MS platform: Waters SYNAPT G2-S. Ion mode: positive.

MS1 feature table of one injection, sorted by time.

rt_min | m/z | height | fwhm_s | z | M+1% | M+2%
36.98 | 84.960 | 4.5e2 | 2 | - | - | -
36.98 | 149.023 | 7.0e2 | 1 | - | - | -
37.04 | 171.149 | 5.4e2 | 3 | - | - | -
37.08 | 68.983 | 4.0e2 | 2 | - | - | -
37.09 | 235.169 | 4.7e2 | 3 | - | - | -
37.09 | 279.094 | 4.1e2 | 2 | - | - | -
37.10 | 194.119 | 3.9e2 | 1 | - | - | -
37.13 | 279.094 | 4.5e2 | 1 | 1 | 26 | -
37.14 | 163.041 | 4.8e2 | 2 | - | - | -
37.18 | 84.960 | 4.6e2 | 2 | - | - | -
37.19 | 171.149 | 3.8e2 | 2 | - | - | -
37.35 | 149.024 | 6.3e2 | 4 | - | - | -
37.41 | 198.939 | 3.7e2 | 2 | - | - | -
37.44 | 198.941 | 3.6e2 | 4 | - | - | -
37.48 | 235.171 | 3.5e2 | 6 | - | - | -
37.53 | 198.938 | 3.9e2 | 1 | - | - | -
37.53 | 163.039 | 7.4e2 | 1 | - | - | -
37.53 | 101.009 | 3.7e2 | 2 | - | - | -
37.59 | 171.149 | 5.9e2 | 1 | - | - | -
37.62 | 198.940 | 4.8e2 | 1 | - | - | -
37.63 | 149.024 | 6.9e2 | 5 | - | - | -
37.65 | 194.118 | 3.7e2 | 3 | - | - | -
37.66 | 235.168 | 3.7e2 | 3 | - | - | -
37.73 | 235.170 | 5.2e2 | 1 | - | - | -
37.76 | 163.040 | 5.8e2 | 3 | - | - | -
37.76 | 194.118 | 3.6e2 | 2 | - | - | -
37.79 | 198.942 | 3.8e2 | 5 | - | - | -
37.81 | 161.097 | 3.5e2 | 1 | - | - | -
37.82 | 84.960 | 5.3e2 | 2 | - | - | -
37.82 | 279.093 | 3.7e2 | 3 | - | - | -
37.84 | 182.962 | 3.6e2 | 1 | - | - | -
37.85 | 163.037 | 4.5e2 | 1 | - | - | -
37.87 | 279.091 | 4.6e2 | 3 | - | - | -
37.90 | 171.149 | 4.5e2 | 3 | - | - | -
37.91 | 198.940 | 4.0e2 | 5 | - | - | -
37.92 | 235.170 | 3.9e2 | 1 | - | - | -
37.94 | 163.039 | 5.1e2 | 1 | - | - | -
37.97 | 171.148 | 3.7e2 | 2 | - | - | -
38.01 | 198.940 | 3.7e2 | 1 | - | - | -
38.07 | 84.960 | 6.0e2 | 2 | - | - | -
38.13 | 198.941 | 4.0e2 | 3 | - | - | -
38.17 | 163.039 | 5.9e2 | 5 | 1 | 12 | -
38.22 | 279.093 | 3.7e2 | 2 | - | - | -
38.23 | 84.960 | 5.4e2 | 2 | - | - | -
38.28 | 163.039 | 5.5e2 | 10 | - | - | -
38.33 | 279.091 | 5.1e2 | 2 | - | - | -
38.38 | 84.961 | 5.0e2 | 2 | - | - | -
38.38 | 171.149 | 4.4e2 | 2 | - | - | -
38.42 | 235.169 | 4.0e2 | 2 | - | - | -
38.46 | 198.940 | 4.3e2 | 1 | - | - | -
38.46 | 163.041 | 4.9e2 | 3 | - | - | -
38.49 | 198.939 | 4.6e2 | 3 | - | - | -
38.56 | 279.091 | 5.7e2 | 1 | - | - | -
38.57 | 84.960 | 5.3e2 | 7 | - | - | -
38.58 | 235.170 | 3.7e2 | 5 | - | - | -
38.63 | 235.168 | 4.1e2 | 5 | - | - | -
38.71 | 214.918 | 3.7e2 | 1 | - | - | -
38.80 | 163.039 | 6.9e2 | 1 | - | - | -
38.80 | 149.024 | 6.3e2 | 4 | - | - | -
38.80 | 198.941 | 3.5e2 | 1 | - | - | -
38.80 | 101.009 | 3.5e2 | 1 | - | - | -
38.82 | 171.149 | 5.0e2 | 2 | - | - | -
38.82 | 235.168 | 5.4e2 | 1 | - | - | -
38.91 | 217.105 | 3.5e2 | 2 | - | - | -
38.95 | 118.087 | 1.1e3 | 14 | - | - | -
39.02 | 198.939 | 3.6e2 | 2 | - | - | -
39.08 | 163.039 | 4.7e2 | 1 | - | - | -
39.10 | 235.169 | 3.6e2 | 1 | - | - | -
39.15 | 163.039 | 4.4e2 | 5 | - | - | -
39.15 | 149.026 | 3.5e2 | 1 | - | - | -
39.20 | 279.092 | 4.5e2 | 4 | - | - | -
39.20 | 235.170 | 4.2e2 | 3 | - | - | -
39.21 | 118.087 | 9.1e2 | 2 | - | - | -
39.22 | 101.009 | 4.0e2 | 1 | - | - | -
39.22 | 235.169 | 3.6e2 | 2 | - | - | -
39.26 | 149.024 | 7.1e2 | 8 | - | - | -
39.34 | 163.038 | 5.4e2 | 1 | - | - | -
39.36 | 171.150 | 3.8e2 | 1 | - | - | -
39.41 | 235.166 | 4.3e2 | 2 | - | - | -
39.44 | 149.025 | 4.4e2 | 4 | - | - | -
39.48 | 214.915 | 3.9e2 | 1 | - | - | -
39.48 | 171.149 | 4.0e2 | 1 | - | - | -
39.50 | 84.960 | 5.4e2 | 1 | - | - | -
39.58 | 101.008 | 3.7e2 | 1 | - | - | -
39.63 | 163.039 | 5.8e2 | 5 | 1 | 12 | -
39.63 | 171.150 | 4.4e2 | 3 | - | - | -
39.64 | 279.092 | 3.7e2 | 8 | - | - | -
39.64 | 235.170 | 4.7e2 | 8 | - | - | -
39.67 | 149.026 | 4.3e2 | 1 | - | - | -
39.71 | 163.041 | 4.0e2 | 1 | - | - | -
39.72 | 171.149 | 4.3e2 | 1 | - | - | -
39.72 | 279.092 | 4.0e2 | 6 | - | - | -
39.75 | 182.964 | 4.1e2 | 1 | - | - | -
39.85 | 235.169 | 4.5e2 | 3 | - | - | -
